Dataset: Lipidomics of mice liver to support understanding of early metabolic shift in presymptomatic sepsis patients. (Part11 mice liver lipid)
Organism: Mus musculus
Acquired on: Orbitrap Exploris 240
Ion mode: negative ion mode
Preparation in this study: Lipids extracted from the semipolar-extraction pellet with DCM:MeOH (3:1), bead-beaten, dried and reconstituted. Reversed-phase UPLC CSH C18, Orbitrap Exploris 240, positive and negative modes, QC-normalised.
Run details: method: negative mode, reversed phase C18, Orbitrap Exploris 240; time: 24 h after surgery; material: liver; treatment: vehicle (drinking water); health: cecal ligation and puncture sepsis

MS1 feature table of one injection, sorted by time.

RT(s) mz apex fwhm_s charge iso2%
321 966.547 1.2e5 7 1 -
323 760.492 3.4e5 7 1 17
323 893.155 3.4e5 6 1 81
323 785.180 1.4e5 5 1 63
323 956.151 1.1e5 5 1 75
323 812.041 7.6e4 7 - -
324 822.070 3.8e5 5 1 106
324 832.099 2.2e5 6 1 78
324 1007.148 1.8e5 5 1 -
324 1009.131 1.7e5 5 1 64
324 929.132 9.4e4 7 1 106
324 803.105 8.8e4 6 - -
325 814.041 1.3e5 5 1 60
329 832.513 1.7e5 9 1 -
329 942.492 7.3e4 7 - -
330 987.476 3.2e5 6 1 19
330 734.476 2.4e5 6 1 -
330 1055.463 2.2e5 6 1 19
330 915.476 1.2e5 5 1 48
330 973.488 1.2e5 6 1 -
330 977.462 9.6e4 5 - -
331 993.492 1.8e5 6 1 -
331 955.486 9.9e4 6 - -
331 789.144 9.5e4 6 1 57
331 1123.448 8.9e4 7 1 38
331 857.132 5.0e5 6 1 -
331 779.115 3.1e5 5 1 98
331 806.135 3.1e5 5 1 46
331 798.528 2.7e5 7 1 12
331 833.110 8.1e4 4 - -
332 868.003 1.2e5 6 1 -
333 878.032 4.3e5 6 1 86
333 888.061 1.7e5 6 1 60
333 870.001 1.4e5 6 1 58
334 812.544 8.1e4 5 - -
335 205.840 2.9e5 51 - -
335 239.949 1.9e5 14 - -
335 261.892 1.4e5 43 - -
335 231.917 1.3e5 7 - -
335 200.859 1.0e5 7 - -
335 303.939 8.3e4 9 - -
335 313.968 8.1e4 11 - -
335 352.853 7.9e4 6 - -
335 218.817 7.8e4 20 - -
335 228.846 7.5e4 6 - -
336 221.842 3.4e5 74 - -
336 1028.049 8.2e4 8 - -
337 1202.463 7.8e4 8 - -
337 1079.532 7.5e4 8 - -
338 958.521 1.1e5 7 - -
338 891.550 1.1e5 6 - -
338 1062.479 1.0e5 7 - -
338 1000.506 8.2e4 8 - -
338 229.874 1.8e5 12 - -
338 932.519 1.4e5 7 1 52
338 988.540 8.9e4 5 1 -
338 1026.508 8.0e4 7 1 46
338 1038.077 7.8e4 3 - -
339 864.531 3.8e5 7 1 43
339 1072.505 3.1e5 7 1 26
339 1010.534 3.0e5 7 1 17
339 1009.131 2.8e5 6 1 54
339 1007.148 1.9e5 7 1 -
339 1140.494 1.3e5 7 1 32
339 957.152 1.2e5 5 1 -
339 729.177 1.0e5 8 1 59
339 1134.475 9.8e4 7 - -
339 201.071 9.7e4 7 - -
339 1022.492 8.5e4 9 1 64
340 951.521 2.8e5 7 1 20
340 805.105 1.6e5 7 1 -
340 491.359 1.3e5 6 1 -
340 929.132 1.2e5 7 1 107
340 504.134 1.2e5 16 - -
340 956.152 1.1e5 7 - -
340 274.960 1.0e5 15 - -
340 492.109 9.5e4 64 1 -
340 1078.523 8.0e4 7 - -
340 494.245 2.7e5 10 1 -
340 254.957 1.7e5 33 - -
340 565.281 1.3e5 22 - -
340 248.960 1.2e5 27 - -
340 465.247 1.1e5 7 1 -
340 203.082 1.1e5 7 - -
340 832.513 9.2e4 7 - -
340 1081.475 9.2e4 7 1 -
340 959.530 9.2e4 8 1 -
340 421.226 8.7e4 9 - -
340 872.467 7.9e4 6 - -
341 804.479 1.6e5 7 1 -
341 1013.491 1.5e5 6 1 -
341 866.450 1.2e5 5 1 -
341 934.437 7.7e4 10 - -
342 901.506 1.5e5 7 1 -
342 789.144 1.2e5 5 - -
342 512.166 1.0e5 14 - -
342 494.106 9.8e4 62 - -
342 790.145 9.6e4 5 1 39
342 848.040 9.4e4 7 - -
342 1019.505 8.3e4 6 1 -
342 892.531 9.4e4 11 1 -
343 810.507 3.6e5 7 1 15
343 828.479 1.4e5 12 1 -
343 859.108 1.2e5 5 - -
343 858.132 1.1e5 5 - -
343 963.475 9.7e4 5 - -
343 257.955 7.9e4 14 - -
343 890.450 7.8e4 13 - -
344 829.115 4.1e5 5 1 53
344 864.164 1.1e5 5 1 46
344 817.157 9.2e4 6 1 56
344 863.162 1.1e5 6 - -
344 842.515 1.0e5 8 1 -
346 916.531 1.2e5 7 1 -
346 219.845 4.8e5 74 - -
346 212.911 9.3e4 7 - -
346 200.859 7.9e4 3 - -
348 1030.047 1.3e5 7 1 38
348 1007.148 2.4e5 7 1 -
348 956.149 1.5e5 5 1 57
348 929.131 1.4e5 5 1 102
348 1028.049 1.3e5 7 - -
349 1009.124 4.7e5 5 1 74
349 803.105 2.5e5 7 1 58
349 809.516 9.8e4 10 - -
350 733.550 1.9e5 7 1 11
350 1029.050 1.4e5 7 - -
351 780.042 1.2e5 4 1 46
351 927.522 8.5e4 7 1 -
351 788.072 8.1e4 4 1 87
352 769.148 4.0e5 6 1 49
352 808.512 1.8e5 10 - -
352 778.044 1.1e5 5 1 -
354 758.497 9.6e4 7 1 -
355 904.532 8.2e4 7 1 -
356 831.112 1.2e5 6 1 87
357 806.135 4.1e5 7 1 65
357 870.001 2.6e5 6 1 46
357 868.003 2.1e5 6 1 -
357 910.092 7.6e4 5 - -
358 878.032 3.9e5 6 1 93
358 802.121 1.3e5 6 1 -
359 249.978 4.4e5 3 1 -
359 235.926 4.2e5 3 - -
359 215.868 2.9e5 5 - -
359 239.949 2.4e5 3 - -
359 217.866 2.1e5 7 - -
359 225.897 1.9e5 6 - -
359 502.138 1.7e5 14 - -
359 888.061 1.7e5 7 1 53
360 341.049 4.8e5 78 - -
360 607.328 2.1e5 10 1 -
360 465.247 9.8e4 6 - -
361 252.997 2.8e5 12 - -
361 954.123 8.8e4 5 - -
361 543.224 7.5e4 5 - -
362 916.465 2.6e5 7 1 -
362 228.960 2.1e5 33 - -
362 984.452 1.8e5 8 - -
362 271.007 1.8e5 8 - -
362 922.482 1.6e5 9 1 -
362 491.359 1.4e5 10 - -
362 1052.435 1.1e5 6 - -
362 300.013 7.4e4 6 - -
362 954.502 4.0e5 7 1 -
362 884.540 3.2e5 7 1 -
362 211.949 1.1e5 5 - -
362 882.503 1.0e5 4 - -
362 1060.464 1.0e5 5 - -
362 602.482 1.0e5 5 - -
362 308.907 8.9e4 45 - -
362 955.121 8.9e4 5 - -
363 980.518 4.8e5 7 1 26
363 854.495 4.7e5 7 1 -
363 1048.505 3.4e5 7 1 -
363 814.516 2.7e5 7 1 -
363 840.530 2.6e5 7 - -
363 931.505 1.6e5 13 - -
363 902.523 1.5e5 8 1 -
363 1116.492 1.4e5 7 1 -
363 953.121 1.1e5 5 - -
363 1110.475 1.0e5 6 - -
363 944.479 8.9e4 5 - -
363 1002.506 8.5e4 5 - -
363 844.466 8.2e4 5 - -
363 593.122 4.2e5 5 1 37
363 613.131 4.1e5 6 1 -
363 746.170 3.1e5 5 1 50
363 841.534 2.6e5 7 1 29
363 960.520 2.4e5 8 - -
363 817.151 1.6e5 4 1 50
363 876.505 1.5e5 5 - -
363 999.492 1.5e5 6 1 -
363 908.514 1.4e5 7 1 55
363 1066.477 1.2e5 18 - -
363 723.145 9.3e4 5 - -
363 1012.466 8.2e4 3 - -
364 719.149 3.1e5 6 1 96
364 1022.490 2.7e5 7 1 -
364 986.533 2.3e5 7 - -
